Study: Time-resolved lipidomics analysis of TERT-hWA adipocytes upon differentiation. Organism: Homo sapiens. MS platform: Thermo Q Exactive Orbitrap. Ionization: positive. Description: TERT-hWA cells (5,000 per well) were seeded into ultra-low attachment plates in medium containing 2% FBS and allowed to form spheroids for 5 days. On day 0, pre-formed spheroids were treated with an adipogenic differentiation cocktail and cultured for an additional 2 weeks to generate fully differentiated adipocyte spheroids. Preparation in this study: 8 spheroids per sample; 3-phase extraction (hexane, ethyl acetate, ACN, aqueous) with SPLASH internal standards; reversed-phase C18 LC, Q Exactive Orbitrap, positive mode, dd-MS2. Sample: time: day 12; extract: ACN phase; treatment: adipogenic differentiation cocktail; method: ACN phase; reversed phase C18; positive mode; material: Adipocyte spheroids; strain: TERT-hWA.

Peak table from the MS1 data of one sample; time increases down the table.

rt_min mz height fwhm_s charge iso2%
5.45 834.7663 2.9e4 53 - -
5.45 375.0668 2.7e4 16 - -
5.49 418.3806 6.2e4 37 - -
5.49 317.1153 5.7e4 88 - -
5.49 301.9005 4.3e4 122 - -
5.49 276.8787 4.2e4 227 - -
5.49 390.2492 3.6e4 168 - -
5.49 251.0002 3.3e4 24 - -
5.49 251.2006 3.2e4 29 - -
5.49 403.3617 3.1e4 37 - -
5.49 334.1860 3.0e4 19 - -
5.54 694.8328 4.4e4 80 - -
5.54 357.3003 4.1e4 40 - -
5.54 641.8380 4.1e4 77 - -
5.54 271.1155 4.0e4 115 - -
5.58 428.1995 5.8e4 165 - -
5.62 549.2412 1.6e5 8 - -
5.62 413.2297 1.3e5 24 - -
5.62 413.3037 1.3e5 16 - -
5.62 296.2435 7.4e4 315 - -
5.62 274.8815 6.2e4 513 - -
5.62 691.4173 6.1e4 19 - -
5.62 552.7887 5.1e4 408 - -
5.62 267.1588 4.2e4 53 - -
5.62 317.8858 3.6e4 125 - -
5.67 354.8947 1.9e5 313 - -
5.67 871.5619 1.6e5 38 1 -
5.67 478.8444 1.4e5 345 - -
5.67 466.3796 1.4e5 11 - -
5.67 546.8319 1.2e5 278 - -
5.67 412.8537 1.2e5 302 - -
5.67 494.8298 1.1e5 376 - -
5.67 682.8068 1.1e5 227 - -
5.67 449.3384 1.0e5 24 - -
5.67 437.8754 9.3e4 240 - -
5.67 321.2061 8.3e4 19 - -
5.67 512.3590 7.4e4 16 - -
5.67 573.8505 6.8e4 278 - -
5.67 252.1888 6.8e4 83 - -
5.67 484.8009 6.0e4 261 - -
5.67 486.7976 5.9e4 120 - -
5.67 362.3265 5.7e4 107 - -
5.71 436.3024 2.1e5 21 - -
5.71 410.8567 1.9e5 371 - -
5.71 420.3687 1.4e5 61 - -
5.71 358.8543 1.4e5 430 - -
5.71 563.3702 1.4e5 51 - -
5.71 524.3948 1.0e5 19 - -
5.71 548.8290 8.3e4 321 - -
5.71 470.8120 6.9e4 32 - -
5.71 306.1914 5.7e4 308 - -
5.71 276.1194 5.6e4 480 - -
5.71 464.3941 5.3e4 37 - -
5.71 381.3412 3.7e4 38 - -
5.76 546.4076 1.6e5 48 1 -
5.76 499.9051 5.6e4 251 - -
5.76 272.2587 5.4e4 329 - -
5.76 286.2744 4.6e4 249 - -
5.80 472.4364 1.5e5 11 - -
5.80 458.4202 1.1e5 11 - -
5.80 562.8176 1.1e5 296 - -
5.80 532.3923 1.0e5 54 1 -
5.80 518.3762 9.1e4 48 - -
5.80 251.2005 6.3e4 249 - -
5.80 385.2354 5.3e4 241 - -
5.80 536.8033 4.4e4 168 - -
5.80 330.2640 3.5e4 94 - -
5.80 430.8416 3.2e4 61 - -
5.85 461.3639 1.5e5 11 - -
5.85 444.4048 1.1e5 16 - -
5.85 430.3898 1.0e5 13 - -
5.85 252.2173 6.5e4 1016 - -
5.85 446.8882 6.2e4 241 - -
5.85 491.3490 5.7e4 32 - -
5.85 461.3091 5.4e4 35 - -
5.85 411.1724 4.3e4 45 - -
5.85 604.7906 3.6e4 22 - -
5.89 426.8420 1.2e5 443 - -
5.89 860.6679 1.1e5 11 - -
5.89 443.2564 6.4e4 19 - -
5.89 698.7923 5.9e4 272 - -
5.89 520.3636 5.6e4 43 - -
5.89 362.3631 5.4e4 77 - -
5.89 776.8076 4.5e4 160 - -
5.94 331.2027 4.1e4 27 - -
5.94 298.3107 3.8e4 11 - -
5.98 816.6414 1.1e5 11 - -
5.98 472.4887 3.4e4 19 - -
5.98 253.2161 3.3e4 43 - -
6.03 360.8507 5.0e4 414 - -
6.03 834.7662 4.8e4 139 - -
6.07 567.3217 1.6e5 53 1 -
6.07 772.6150 1.3e5 11 - -
6.07 371.1013 5.5e4 37 - -
6.07 583.2955 4.9e4 29 - -
6.07 506.2099 4.3e4 13 - -
6.07 390.2495 3.7e4 24 - -
6.12 519.3606 1.5e5 54 - -
6.12 522.3116 8.9e4 43 - -
6.12 478.4100 7.5e4 51 - -
